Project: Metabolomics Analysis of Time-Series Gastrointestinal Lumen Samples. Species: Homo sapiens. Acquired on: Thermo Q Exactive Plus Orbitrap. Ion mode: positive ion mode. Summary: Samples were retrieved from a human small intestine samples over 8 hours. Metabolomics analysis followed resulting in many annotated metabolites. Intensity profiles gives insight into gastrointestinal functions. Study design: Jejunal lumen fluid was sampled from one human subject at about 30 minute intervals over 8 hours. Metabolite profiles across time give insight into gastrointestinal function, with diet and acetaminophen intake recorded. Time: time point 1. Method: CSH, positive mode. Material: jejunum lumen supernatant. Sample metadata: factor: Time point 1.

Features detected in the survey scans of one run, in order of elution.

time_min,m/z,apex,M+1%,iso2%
8.91,236.1685,1.5e5,-,-
8.91,694.5395,9.6e4,-,-
8.92,227.2073,1.4e5,-,-
8.92,412.8545,1.3e5,-,-
8.92,218.1521,1.3e5,-,-
8.92,223.2175,7.7e4,-,-
8.92,158.0355,1.2e5,-,-
8.92,734.8249,9.2e4,-,-
8.92,310.2386,8.9e4,-,-
8.93,230.1413,9.1e4,-,-
8.93,170.1545,8.2e4,-,-
8.94,524.8454,1.0e5,-,-
8.95,132.1388,8.6e4,-,-
8.95,196.1806,1.6e5,-,-
8.95,332.2209,8.2e4,-,-
8.96,197.1682,1.0e5,-,-
8.97,186.0550,8.4e4,-,-
8.97,198.1334,7.8e4,-,-
8.99,454.2945,8.8e4,-,-
8.99,213.2284,1.5e5,-,-
8.99,214.9577,1.5e5,-,-
8.99,183.1946,1.2e5,-,-
8.99,140.0687,1.0e5,-,-
9.01,533.5285,3.9e5,43,-
9.01,397.3803,1.5e5,-,-
9.02,140.9977,1.2e5,-,-
9.02,158.0971,8.8e4,-,-
9.02,197.1681,8.3e4,-,-
9.03,1055.2992,1.9e5,62,24
9.03,462.8747,1.1e5,-,-
9.04,140.1269,9.3e4,-,-
9.05,142.0043,3.9e5,-,-
9.05,158.0199,1.1e5,-,-
9.05,214.1230,9.4e4,-,-
9.05,252.0467,2.5e5,-,-
9.05,241.2230,1.0e5,-,-
9.06,159.0272,1.3e5,-,-
9.06,215.1059,1.2e5,-,-
9.06,319.2449,1.1e5,-,-
9.06,913.7498,1.0e5,-,-
